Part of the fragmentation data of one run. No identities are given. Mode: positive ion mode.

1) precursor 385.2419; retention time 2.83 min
84.0487  0.169
84.0811  0.366
86.0923  0.296
98.0575  0.104
102.0562  0.105
110.0697  0.436
112.0792  0.169
120.0790  0.156
124.0787  0.132
129.0984  0.469
136.0807  0.340
141.1043  0.226
155.0880  0.108
157.0944  0.202
167.0786  0.135
172.0960  0.118
179.1193  0.127
183.1475  1.000
185.0894  0.376
185.1560  0.119
211.1433  0.312
216.0951  0.141
227.1050  0.183
235.1153  0.125
241.1217  0.112
253.1700  0.144
278.1311  0.112
286.1485  0.107

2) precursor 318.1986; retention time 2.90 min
86.0978  0.144
102.0884  0.199
103.0620  0.126
110.0742  0.147
114.0888  0.110
118.0664  0.250
120.0820  0.155
130.0661  0.560
132.0801  0.149
142.0627  0.277
143.0455  0.090
143.0748  0.094
144.0841  0.266
146.0601  1.000
147.0618  0.122
154.0642  0.090
156.0838  0.088
159.0905  0.511
159.1133  0.303
160.0790  0.162
169.0824  0.220
170.0573  0.243
188.0737  0.986
191.0547  0.091
211.0885  0.153
225.0964  0.136
243.0785  0.088
271.1339  0.096

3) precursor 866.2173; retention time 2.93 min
86.0942  0.113
245.1868  1.000
246.1880  0.158
247.1678  0.090
622.0308  0.150

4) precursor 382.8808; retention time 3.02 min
86.0946  0.054
110.0718  0.454
111.0763  0.056
120.0821  0.114
129.1019  0.059
136.0719  0.066
156.0719  0.061
185.0982  0.103
185.1169  0.062
199.1073  0.116
211.1472  0.106
215.1388  0.339
221.1035  0.161
227.1032  0.081
249.1130  0.061
253.1661  1.000
254.1654  0.091
267.1066  0.125
270.1920  0.493
271.1922  0.062
292.1327  0.059
341.2615  0.205
342.2677  0.053
350.1418  0.091
356.1327  0.055
368.2642  0.086
369.2590  0.163
378.1381  0.125

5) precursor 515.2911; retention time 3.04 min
86.0977  0.166
110.0705  0.280
129.1018  0.270
136.0749  0.232
148.0578  0.270
155.0856  0.159
157.0851  0.149
169.1357  0.158
171.1525  1.000
172.1482  0.368
173.1230  0.152
195.1109  0.163
197.1331  0.231
199.1417  0.533
203.1030  0.192
211.1377  0.146
244.1306  0.155
247.1288  0.518
248.1323  0.145
292.1437  0.225
293.1563  0.206
300.2034  0.168
342.6892  0.166
361.1990  0.267
389.1947  0.646
416.2197  0.416
416.7263  0.230
443.2535  0.278

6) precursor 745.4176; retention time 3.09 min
101.0741  0.124
126.0522  0.102
129.1003  0.091
133.0564  0.079
147.0736  0.080
159.0641  0.131
169.0941  0.096
173.1302  0.136
183.1446  0.087
185.0936  0.101
211.1407  0.125
226.1187  0.109
229.1302  0.139
243.1323  0.133
244.0874  0.083
245.1249  0.087
253.1622  0.082
257.1227  0.141
260.1617  0.080
268.1651  0.086
318.1576  0.107
372.1910  0.075
373.2136  0.094
374.1226  0.076
399.2292  0.090
445.2053  0.075
554.7850  0.079
745.4182  1.000

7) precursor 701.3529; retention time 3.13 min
86.0976  0.242
129.1042  0.090
186.1234  0.125
189.1238  1.000
190.1288  0.147
214.1178  0.181
235.1376  0.090
243.1098  0.100
334.1333  0.137
342.1795  0.096
399.2221  0.082
402.2356  0.106
445.1672  0.283
446.1723  0.148
447.2240  0.078
558.2552  0.278
559.2559  0.084
587.3577  0.215
593.2913  0.135
593.8014  0.092
594.3060  0.099
607.2995  0.193
607.7944  0.155
608.8026  0.091
686.3057  0.189
698.3420  0.087
699.3997  0.075
701.3586  0.382

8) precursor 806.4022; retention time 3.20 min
141.1026  0.079
169.0996  0.355
182.0838  0.062
185.1017  0.118
202.0847  0.092
211.1475  0.070
228.1319  0.102
256.1712  0.083
299.1887  0.066
315.1612  0.082
325.1952  0.088
344.1602  0.114
350.1722  1.000
351.1689  0.135
370.1742  0.102
412.2169  0.113
429.2393  0.100
437.2033  0.221
438.2201  0.101
439.2333  0.193
440.2229  0.104
440.2642  0.067
457.2380  0.502
458.2469  0.119
551.2370  0.084
608.3051  0.065
789.4213  0.107
806.3936  0.272

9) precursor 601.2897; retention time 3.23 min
104.0500  0.148
129.1023  0.313
130.0481  0.157
136.0695  0.187
147.0723  0.245
155.0831  0.219
169.0969  0.146
173.0944  0.239
173.1297  0.147
175.1146  0.159
185.0910  0.196
185.1214  0.150
197.1255  0.162
201.1212  1.000
212.1042  0.189
217.1256  0.241
229.1158  0.329
229.1536  0.442
242.1132  0.158
244.0900  0.150
258.1034  0.148
312.1501  0.191
330.1608  0.252
347.1234  0.169
357.1798  0.184
442.2753  0.284
487.2272  0.201
598.3406  0.189

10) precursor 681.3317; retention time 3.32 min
129.1002  0.053
136.0759  0.165
183.1450  0.199
203.1151  0.057
211.1408  0.231
226.1490  0.123
233.0921  0.070
242.1494  0.095
247.1287  0.092
251.0997  0.224
279.0947  0.448
280.1017  0.112
300.1878  0.150
316.1884  0.057
326.1698  0.053
343.2153  0.052
344.1783  1.000
345.1786  0.229
370.2057  0.090
414.2328  0.123
444.2385  0.061
472.2332  0.068
542.2861  0.178
542.7896  0.099
594.3538  0.057
601.3171  0.066
617.3263  0.089
681.3324  0.186

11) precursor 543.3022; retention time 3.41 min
86.0946  0.083
110.0697  0.081
129.0986  0.114
136.0733  0.054
183.1458  0.080
185.1639  0.053
187.1080  0.049
201.1240  0.081
202.0817  0.441
203.1015  0.048
208.1073  0.096
213.1602  0.058
226.1574  0.049
229.1529  1.000
230.1485  0.117
242.1498  0.060
244.1229  0.074
245.1376  0.044
265.1529  0.056
279.1635  0.087
287.1725  0.054
295.1654  0.050
315.1651  0.054
342.2169  0.048
342.2457  0.045
458.2238  0.087
488.2368  0.067
523.3213  0.048

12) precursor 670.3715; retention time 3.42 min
129.0673  0.097
171.1058  0.078
183.1476  0.092
185.0948  0.094
185.1282  0.089
187.0964  0.104
211.1423  0.222
215.1359  0.137
244.1319  0.094
257.1241  0.147
272.1245  0.220
300.2034  0.087
324.2171  0.090
327.1544  0.081
354.1794  0.078
369.1716  0.117
399.2556  1.000
400.2596  0.098
401.2311  0.078
413.2756  0.119
430.2106  0.100
450.2354  0.102
454.2751  0.105
465.2859  0.151
467.2611  0.085
482.2490  0.099
595.3312  0.122
668.3102  0.092

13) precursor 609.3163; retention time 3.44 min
86.0920  0.146
102.0536  0.103
120.0782  0.130
129.1064  0.150
136.0742  0.208
147.0714  0.106
159.1079  0.668
173.1368  0.106
186.1293  0.141
187.1078  0.185
187.1415  0.193
199.1088  0.099
201.1135  0.117
211.1367  0.099
213.0890  0.129
215.1319  0.124
217.1176  1.000
229.1485  0.153
243.1019  0.102
244.1263  0.847
245.1315  0.454
246.1246  0.108
320.1620  0.217
328.2270  0.112
344.1900  0.112
381.2446  0.097
392.2002  0.200
459.2164  0.125

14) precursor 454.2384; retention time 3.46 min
86.0930  0.116
110.0706  0.156
120.0666  0.080
120.0835  0.182
129.1049  0.171
136.0766  0.115
141.1024  0.150
156.0746  0.333
169.0954  0.126
173.1246  0.066
183.1081  0.084
185.1627  0.350
186.1180  0.095
187.1428  0.229
200.1411  0.292
213.1592  0.070
214.1038  0.088
215.1382  0.074
228.1332  0.088
229.1524  1.000
235.1134  0.087
255.1410  0.105
263.1225  0.068
275.1277  0.077
292.1991  0.079
326.1796  0.068
423.2402  0.080
454.2397  0.068

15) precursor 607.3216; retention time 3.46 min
86.0989  0.097
129.0994  0.179
136.0715  0.130
145.0570  0.086
147.0730  0.211
156.0715  0.093
159.0740  0.095
159.1105  0.220
183.1466  0.136
185.1613  0.233
187.1024  0.135
187.1426  0.114
199.1070  0.102
201.1202  0.158
213.0822  0.118
213.1576  0.192
214.0823  0.079
215.1355  0.305
217.1167  0.533
226.1133  0.140
227.0880  0.087
244.1244  1.000
245.1281  0.196
279.1273  0.220
344.1776  0.115
347.1333  0.147
357.1857  0.088
391.1915  0.432

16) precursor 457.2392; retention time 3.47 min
84.0794  0.039
86.0940  0.037
110.0717  0.034
115.0475  0.031
120.0779  0.034
129.1012  0.064
136.0735  0.030
147.0419  0.040
155.1131  0.039
183.1113  0.037
183.1459  0.068
185.1603  0.057
186.1202  0.034
187.1361  0.031
200.1374  0.364
201.1420  0.040
204.0988  0.035
215.1322  0.047
220.0905  0.105
228.1298  0.051
229.1507  1.000
230.1514  0.128
263.1290  0.036
292.1966  0.038
293.1970  0.037
308.1889  0.065
454.2198  0.038

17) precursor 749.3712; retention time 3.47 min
129.0981  0.230
169.0928  0.426
173.0895  0.112
187.0952  0.118
199.1383  0.122
200.1334  0.101
213.0836  0.096
228.1332  0.148
242.1453  0.117
249.1146  0.130
256.1304  0.149
267.1290  0.294
270.1393  0.312
297.1560  0.123
315.1603  0.326
350.1727  0.130
412.2133  0.108
417.2030  0.219
418.2007  0.091
435.2159  1.000
436.2168  0.295
437.2221  0.105
483.2277  0.098
483.2552  0.100
522.2435  0.215
522.2891  0.118
584.2875  0.167
749.3613  0.280

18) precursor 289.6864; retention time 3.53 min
83.0620  0.071
86.0956  0.040
110.0713  1.000
111.0745  0.099
115.0919  0.047
135.1151  0.056
156.0780  0.062
158.0894  0.046
159.0931  0.078
160.0747  0.230
162.1001  0.058
166.0625  0.118
170.0561  0.052
178.1326  0.050
183.1483  0.163
185.1051  0.057
202.0854  0.394
209.1420  0.051
211.1480  0.041
220.1043  0.053
223.1559  0.099
224.0865  0.038
237.1311  0.095
251.1254  0.053
251.1555  0.069
255.1457  0.066
269.1596  0.158
270.1644  0.109

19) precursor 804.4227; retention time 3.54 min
110.0723  0.100
120.0795  0.127
129.1035  0.234
147.0794  0.183
169.0945  0.155
183.1506  0.213
197.1306  0.126
199.1071  0.107
212.0999  0.112
215.1405  0.255
219.1121  0.255
226.1189  0.177
258.1168  0.112
270.1436  0.203
304.1857  0.102
333.1597  0.102
383.2289  0.112
387.1646  0.139
401.2365  1.000
404.1919  0.263
455.2183  0.112
484.2134  0.142
515.2806  0.120
555.2557  0.165
572.2867  0.197
573.2631  0.112
646.3408  0.104
804.4270  0.391

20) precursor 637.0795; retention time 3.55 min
102.0522  0.061
129.1014  0.233
136.0749  0.363
157.0992  0.046
159.0914  0.051
171.1144  0.065
183.1485  0.055
185.1646  1.000
186.1676  0.112
201.1225  0.089
213.1586  0.336
214.1615  0.095
226.1210  0.062
229.1498  0.047
239.1019  0.353
240.1033  0.075
247.1023  0.083
259.1000  0.052
275.0985  0.053
300.1913  0.060
354.1711  0.051
357.2319  0.051
389.1277  0.053
410.2459  0.064
443.2622  0.052
471.2552  0.079
555.2758  0.048
634.3456  0.057

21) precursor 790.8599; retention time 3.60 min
120.0781  0.071
157.1308  0.088
159.0774  0.065
187.1414  0.258
203.1039  0.108
211.1451  0.165
215.1394  0.785
216.1451  0.144
229.1452  0.058
242.1428  0.075
300.1932  0.733
301.2002  0.107
302.1279  0.062
302.1956  0.067
358.1750  0.058
362.2052  0.359
363.1997  0.148
371.2323  0.132
539.2441  1.000
540.2462  0.157
579.3212  0.058
610.2564  0.095
613.3328  0.060
652.3336  0.067
683.7853  0.124
743.4094  0.058
788.4486  0.074
790.8714  0.259

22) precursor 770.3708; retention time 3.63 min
86.0946  0.075
147.0751  0.100
153.1290  0.064
187.1054  0.065
215.1427  0.082
229.1147  0.078
242.1498  0.140
244.1268  0.085
258.1030  0.098
272.1519  0.072
292.1268  0.137
300.1857  0.098
317.1768  0.071
332.1552  0.070
366.1642  1.000
367.1667  0.107
368.1788  0.060
385.2569  0.064
405.1638  0.070
405.2123  0.321
406.2148  0.058
478.2261  0.059
479.2471  0.281
540.3253  0.067
559.2966  0.064
768.3658  0.065
768.4580  0.093
770.3724  0.335

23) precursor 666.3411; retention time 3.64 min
86.0971  0.135
147.0774  0.155
169.0948  0.200
175.0905  0.146
201.1238  0.201
203.0819  0.323
211.1436  0.327
213.1218  0.247
213.1626  0.206
216.0988  0.147
226.0847  0.156
226.1284  0.153
233.0562  0.247
243.1320  0.217
244.1015  0.154
332.1274  0.279
347.1011  0.343
358.1971  0.177
391.1922  0.174
401.1389  0.217
407.1961  0.159
435.2367  1.000
436.2435  0.276
443.7627  0.220
446.1710  0.660
563.2903  0.332
564.3029  0.218
622.0258  0.474

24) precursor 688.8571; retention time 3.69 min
136.0766  0.092
182.0844  0.162
185.1649  0.079
187.1093  0.121
199.1049  0.181
201.1175  0.105
211.1458  0.131
282.1830  0.107
283.1292  0.180
357.1754  0.162
362.1761  0.152
370.1735  0.093
375.1859  0.130
380.1829  1.000
381.1832  0.214
413.2157  0.079
413.2768  0.145
451.2154  0.131
456.2488  0.110
525.2740  0.075
536.2916  0.083
554.3046  0.079
555.3085  0.157
622.2794  0.408
623.2911  0.196
656.3524  0.089
685.3837  0.118
686.3872  0.093

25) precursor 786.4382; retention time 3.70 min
129.1009  0.118
136.0713  0.148
183.1504  0.374
203.1019  0.210
211.1439  0.699
212.1474  0.113
226.1189  0.122
229.1568  0.115
233.1289  0.121
261.1218  0.208
262.1250  0.105
308.1940  0.169
316.1892  0.130
358.1780  0.144
374.2014  0.155
443.2700  0.233
471.2603  0.595
472.2691  0.167
556.3519  0.260
557.3408  0.144
576.3031  0.111
584.2543  0.087
584.3464  1.000
585.3508  0.385
586.3521  0.092
673.3580  0.334
674.3605  0.131
786.4424  0.488

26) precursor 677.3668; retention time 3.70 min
86.0962  0.060
129.1016  0.039
147.0766  0.031
159.1122  0.053
173.1256  0.031
185.0911  0.036
187.1079  0.063
212.0986  0.045
229.1539  1.000
230.1569  0.113
242.1490  0.071
247.1275  0.074
323.2059  0.051
343.1963  0.215
344.1918  0.036
398.2378  0.032
456.2826  0.032
553.8123  0.030

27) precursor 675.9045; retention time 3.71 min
101.0707  0.031
120.0812  0.034
129.1007  0.049
136.0759  0.101
156.0821  0.037
159.1125  0.090
167.0821  0.049
169.0980  0.033
173.1326  0.036
185.0937  0.034
201.1221  0.044
207.1143  0.040
212.1057  0.052
229.1568  1.000
230.1133  0.034
230.1596  0.066
231.1662  0.032
267.1390  0.051
309.1475  0.030
315.1465  0.066
326.1740  0.032
343.2013  0.270
344.2041  0.038
561.8221  0.042
675.9127  0.063

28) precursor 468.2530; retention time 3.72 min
86.0979  0.057
104.0534  0.073
110.0740  0.097
116.0743  0.066
120.0818  0.258
129.0675  0.112
129.1051  0.119
145.0301  0.340
147.0458  0.504
149.0619  0.060
155.1194  0.068
157.1028  0.063
159.1115  0.085
177.0563  1.000
178.0603  0.092
201.1224  0.062
204.1039  0.495
217.1390  0.070
218.1188  0.061
234.1133  0.378
235.1152  0.108
251.1401  0.073
274.1958  0.072
275.1736  0.078
292.2053  0.196
302.1503  0.059
322.2142  0.075
451.2193  0.061

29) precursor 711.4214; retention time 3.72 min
86.0952  0.189
120.0820  0.114
136.0766  0.113
183.1496  0.222
185.1667  0.212
187.1060  0.130
188.1079  0.107
199.1122  0.106
215.1406  0.201
217.0833  0.142
226.1270  0.191
229.1584  0.147
300.1929  1.000
301.2011  0.128
339.2024  0.136
347.1426  0.741
348.1391  0.140
370.2114  0.130
380.1907  0.107
414.2387  0.258
427.3019  0.108
435.2428  0.109
436.2394  0.118
470.3009  0.709
471.3029  0.197
494.2023  0.184
708.3532  0.159
709.3513  0.164

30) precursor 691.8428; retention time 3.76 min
86.0963  0.126
120.0734  0.114
143.1144  0.193
157.1345  0.194
169.1316  0.132
171.1138  0.139
173.0938  0.139
183.1490  0.521
185.1308  0.174
187.1066  0.490
197.1250  0.152
207.0763  0.157
211.1444  0.524
212.1447  0.266
262.1125  0.125
279.1347  0.121
294.1761  0.150
325.1827  0.116
344.1668  1.000
345.1671  0.249
370.1835  0.116
379.2739  0.163
380.1839  0.122
407.2641  0.172
456.2354  0.132
635.3065  0.194
689.3284  0.125
691.8394  0.316

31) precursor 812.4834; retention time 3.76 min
101.0732  0.121
129.1026  0.134
136.0749  0.121
181.0950  0.147
198.1210  0.135
199.1735  0.131
201.1234  0.214
211.1392  0.156
226.1192  0.608
227.1385  0.124
228.1027  0.157
230.1515  0.144
245.1818  0.154
256.1359  0.148
325.1856  0.209
337.1488  0.148
339.2024  0.383
343.1919  0.145
373.2446  0.159
453.2789  0.161
470.2925  1.000
471.2973  0.548
472.3016  0.281
598.3610  0.123
664.3045  0.128
681.3898  0.158
682.3807  0.123
812.4886  0.246

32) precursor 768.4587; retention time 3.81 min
187.1447  0.191
215.1367  0.160
226.1187  0.433
239.1122  0.104
240.0943  0.141
245.1296  0.155
257.1246  0.331
261.1206  0.236
300.1920  0.505
325.1896  0.216
352.1953  0.223
353.1790  0.522
359.1698  0.117
370.2072  0.571
399.2624  0.264
407.1920  1.000
408.1894  0.237
409.1970  0.108
441.2767  0.104
451.2629  0.299
452.2525  0.151
469.2760  0.587
470.2780  0.213
488.2155  0.125
505.2402  0.469
506.2422  0.171
554.2600  0.182
768.4641  0.184

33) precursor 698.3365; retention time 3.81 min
86.0925  0.108
110.0671  0.134
120.0790  0.137
129.1028  0.191
136.0758  1.000
137.0798  0.177
147.0776  0.148
177.0880  0.106
203.0972  0.114
207.1127  0.629
208.1181  0.150
213.0856  0.108
213.1230  0.162
213.1569  0.123
218.1487  0.154
227.1097  0.113
229.1233  0.120
235.1065  0.812
240.1357  0.223
258.1415  0.144
263.1330  0.149
293.1178  0.290
294.1157  0.109
353.1759  0.118
398.1734  0.149
451.2331  0.107
499.2150  0.113
527.2117  0.128

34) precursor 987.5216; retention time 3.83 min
147.0760  0.038
246.1440  0.064
257.1220  0.031
261.1174  0.053
353.1794  0.074
359.1666  0.058
370.2077  0.105
456.2823  0.102
465.2846  0.051
466.2701  0.063
483.2936  0.168
484.2939  0.053
488.2203  0.041
505.2412  1.000
506.2433  0.275
507.2448  0.046
618.3326  0.042
619.3174  0.039
969.5085  0.047
970.5190  0.040
987.5245  0.411

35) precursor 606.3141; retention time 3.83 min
129.1015  0.160
133.0616  0.062
136.0750  0.792
137.0797  0.075
159.0890  0.075
166.0870  0.058
171.1493  0.621
172.1518  0.064
185.1293  0.077
199.1433  1.000
200.1474  0.181
201.1233  0.078
213.1633  0.074
217.1332  0.215
227.1756  0.064
245.1293  0.403
246.1273  0.086
263.1410  0.060
280.1270  0.074
284.1369  0.095
317.1866  0.119
362.2173  0.079
377.1798  0.959
378.1847  0.461
425.7133  0.136
507.2464  0.145
507.7472  0.070
567.2905  0.121

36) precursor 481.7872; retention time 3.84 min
86.0967  0.176
110.0704  0.198
130.0457  0.136
131.1174  0.156
156.0761  1.000
157.0771  0.164
183.1485  0.355
185.1642  0.281
195.0770  0.133
197.1277  0.122
208.0959  0.241
211.1425  0.404
212.1411  0.136
213.1537  0.168
214.1562  0.146
225.1212  0.152
226.1248  0.114
227.1016  0.216
229.1524  0.228
242.1489  0.848
255.1448  0.834
272.1283  0.154
310.2123  0.303
354.2000  0.178
368.1837  0.116
385.2065  0.190
465.2760  0.531
466.2784  0.230

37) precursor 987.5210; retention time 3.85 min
101.0658  0.038
147.0737  0.094
199.1472  0.045
213.1210  0.046
242.1500  0.058
246.1421  0.045
257.1256  0.053
261.1199  0.053
353.1792  0.118
354.1955  0.044
359.1677  0.120
360.1689  0.040
370.2112  0.042
428.2014  0.040
456.2821  0.090
466.2655  0.103
467.2676  0.045
483.2887  0.148
484.2980  0.071
488.2146  0.078
492.2442  0.064
505.2390  1.000
506.2422  0.313
507.2405  0.072
601.2915  0.047
618.3264  0.115
731.4121  0.050
987.5267  0.536

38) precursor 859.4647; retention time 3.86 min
169.1005  0.030
217.1287  0.041
242.1475  0.155
245.1271  0.052
261.1190  0.198
327.1669  0.031
355.2357  0.106
359.1660  0.084
360.1795  0.043
377.1918  0.045
488.2137  0.074
505.2403  1.000
506.2440  0.274
507.2432  0.065
618.3224  0.068
619.3240  0.054
696.3680  0.034
841.4567  0.042
842.4407  0.046
859.4645  0.282

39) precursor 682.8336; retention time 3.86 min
101.0721  0.095
120.0789  0.156
129.1014  0.163
136.0756  0.170
147.0743  0.095
167.0853  0.087
183.1490  0.117
185.1613  0.111
201.1237  0.153
211.1448  0.092
214.1522  0.108
215.1337  0.111
228.1355  0.082
229.1522  0.378
230.1152  0.092
242.1509  0.081
257.1226  0.088
261.1188  0.378
341.2192  0.096
344.1546  0.110
359.1674  0.160
368.1544  0.136
417.2107  0.098
472.2087  0.107
488.2099  0.197
505.2426  1.000
506.2434  0.233
618.3257  0.118

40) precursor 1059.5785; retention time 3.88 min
84.0430  0.093
173.9977  0.058
211.1448  0.121
215.1443  0.053
229.1592  0.089
257.1277  0.082
292.1323  0.071
324.2153  0.066
339.2021  0.081
420.1858  0.249
421.1786  0.087
509.2945  0.067
602.3264  0.070
623.3865  0.092
630.3226  0.135
632.3330  0.063
640.4050  0.548
641.4066  0.296
743.3410  0.090
743.4114  0.377
744.4109  0.117
768.4612  0.168
800.4343  0.088
928.4859  0.099
929.4810  0.054
930.5167  0.059
961.4368  0.058
1059.5848  1.000

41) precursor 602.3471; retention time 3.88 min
86.0970  0.159
98.0580  0.093
120.0817  0.141
126.0525  0.126
129.1012  0.178
133.0603  0.123
136.0755  0.294
183.1495  0.623
184.1499  0.098
199.1777  0.112
211.1436  0.552
212.1475  0.100
217.1330  0.641
218.1330  0.085
233.1291  0.394
240.0989  0.076
245.1290  0.452
261.1234  0.420
280.1288  0.264
295.1620  0.263
308.1976  0.128
358.1769  0.102
376.1840  0.149
377.1832  0.417
392.2147  0.419
393.2198  0.082
489.2697  1.000
490.2711  0.306

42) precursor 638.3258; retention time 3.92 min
120.0788  0.047
129.1021  0.037
183.1489  0.076
211.1418  0.114
217.1342  0.345
218.1359  0.053
229.1536  0.072
233.1646  0.117
245.1274  0.485
246.1328  0.125
261.1577  0.094
280.1306  0.199
281.1308  0.051
298.1768  0.121
300.1905  0.064
305.1830  0.040
316.1883  0.049
324.2256  0.049
331.0793  0.190
332.0853  0.037
358.2143  0.063
360.1589  0.067
377.1809  1.000
378.1864  0.227
379.1883  0.048
411.2567  0.127
413.2423  0.038
526.3237  0.049

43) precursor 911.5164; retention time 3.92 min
183.1472  0.135
211.1458  0.139
226.1126  0.145
229.1521  0.193
272.1213  0.125
273.1194  0.171
274.1204  0.106
298.1754  0.184
299.1740  0.103
316.1892  0.156
324.2261  0.153
358.2065  0.257
386.2013  0.346
387.2078  0.101
456.2857  0.130
482.2659  0.111
483.2574  0.176
526.3202  1.000
527.3260  0.421
528.3325  0.108
595.3447  0.161
596.3422  0.159
640.3925  0.248
641.4038  0.114
665.3611  0.111
683.3694  0.491
684.3621  0.156
911.5190  0.853

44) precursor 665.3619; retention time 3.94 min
147.0758  0.177
217.0806  0.067
217.1328  0.069
234.1075  0.417
235.1131  0.049
242.1465  0.038
245.1281  0.063
257.1230  0.061
332.1593  0.090
368.1518  0.034
370.2091  0.040
381.1751  0.055
385.1833  0.046
460.2177  0.048
478.2290  1.000
479.2311  0.246
480.2331  0.056
481.2401  0.046
483.2986  0.032
498.2665  0.046
591.3140  0.164
592.3184  0.043
611.3529  0.034
626.3267  0.048

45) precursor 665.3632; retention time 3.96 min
86.0952  0.042
101.0703  0.040
129.1006  0.040
130.0475  0.080
147.0762  0.237
216.0980  0.043
217.0813  0.087
217.1325  0.115
234.1086  0.518
235.1117  0.066
242.1514  0.053
245.1274  0.131
257.1223  0.067
332.1585  0.159
353.1837  0.057
368.1523  0.045
381.1773  0.048
385.1826  0.093
460.2181  0.095
478.2295  1.000
479.2314  0.241
480.2321  0.064
481.2406  0.060
483.2882  0.047
498.2675  0.063
591.3083  0.164
592.3188  0.051
626.3278  0.054

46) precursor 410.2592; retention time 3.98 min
84.0427  0.133
86.0946  0.085
101.0668  0.096
110.0688  0.213
120.0809  1.000
130.0710  0.097
136.0778  0.214
138.0655  0.110
156.0745  0.083
166.0832  0.119
183.1477  0.219
196.1395  0.330
197.1243  0.209
209.1437  0.107
211.1457  0.291
214.1554  0.271
215.1561  0.093
217.1387  0.094
219.1495  0.346
224.1336  0.124
235.1201  0.090
237.1347  0.086
242.1432  0.129
251.1492  0.110
265.1671  0.101
269.1614  0.402
270.1638  0.082
368.2155  0.091

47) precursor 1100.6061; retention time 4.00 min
204.0658  0.037
213.1142  0.047
227.1410  0.043
261.1172  0.087
290.1022  0.038
343.1732  0.039
348.0737  0.038
354.1756  0.044
355.2365  0.078
386.1725  0.048
397.1272  0.038
470.2283  0.040
483.2894  0.077
488.2222  0.048
505.2418  1.000
506.2459  0.267
579.3511  0.037
596.3685  0.272
597.3715  0.062
603.2197  0.041
619.3248  0.069
860.4367  0.043
879.4867  0.047
955.5397  0.041
975.7692  0.045
1031.1705  0.042
1083.6285  0.045
1100.6127  0.375

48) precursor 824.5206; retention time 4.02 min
86.1022  0.051
120.0822  0.062
204.0855  0.065
208.0576  0.054
213.1270  0.079
215.0924  0.056
216.1002  0.052
221.0888  0.062
226.1137  0.131
229.1523  0.075
242.1501  0.059
243.1553  0.058
257.1241  0.054
327.1612  0.052
328.2214  0.065
339.1965  0.165
355.2331  0.089
448.1833  0.112
470.2943  1.000
471.2923  0.240
580.3575  0.067
598.3559  0.102
599.3637  0.064
668.2997  0.092
687.6083  0.051
693.4328  0.184
694.4307  0.076
824.5236  0.891

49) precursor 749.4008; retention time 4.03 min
84.0437  0.038
147.0721  0.034
148.0582  0.031
171.1145  0.036
171.1513  0.032
185.1221  0.040
187.1066  1.000
188.1031  0.068
216.1010  0.039
229.1507  0.118
300.1902  0.101
329.1802  0.032
357.1756  0.030
370.1990  0.030
442.2157  0.053
457.2385  0.070
460.2048  0.055
468.2160  0.031
515.2824  0.043
526.3127  0.030
545.2986  0.030
573.2919  0.044
626.3103  0.036
722.3826  0.078
739.4034  0.163
740.4142  0.057
747.4250  0.036

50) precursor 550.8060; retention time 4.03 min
120.0789  0.056
129.1039  0.049
157.0976  0.048
159.0872  0.051
183.1458  0.067
185.0889  0.102
185.1260  0.058
211.1447  0.048
217.1314  0.056
229.1523  1.000
230.1544  0.129
242.1483  0.060
244.0915  0.049
245.1228  0.055
261.1197  0.061
298.1726  0.144
316.1817  0.274
344.1505  0.055
370.2042  0.106
386.1960  0.044
412.2203  0.047
440.2227  0.054
457.2338  0.107
483.2857  0.117
505.2333  0.086
525.2995  0.071
526.3160  0.146
527.3199  0.059

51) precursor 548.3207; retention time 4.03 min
120.0795  0.031
129.1035  0.050
157.1317  0.060
183.1474  0.053
185.0888  0.058
185.1264  0.078
211.1431  0.068
217.1303  0.037
229.1525  1.000
230.1555  0.130
242.1492  0.039
245.1222  0.040
256.1634  0.037
261.1111  0.036
280.1618  0.038
298.1753  0.106
316.1872  0.151
317.1860  0.065
320.1525  0.049
429.2395  0.044
439.2190  0.049
440.2191  0.053
457.2313  0.068
458.2426  0.033
505.2250  0.042
526.3236  0.108
527.3203  0.037

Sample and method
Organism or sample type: Mus musculus
Instrument: maXis
Background: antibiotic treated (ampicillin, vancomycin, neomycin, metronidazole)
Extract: methanol-water (7:3)
Material: stomach
Health: healthy
Method: C18 reverse phase, ESI positive, maXis Impact HD
Treatment: vehicle gavage
Study: Antibiotic Mice All Tissue
Accession: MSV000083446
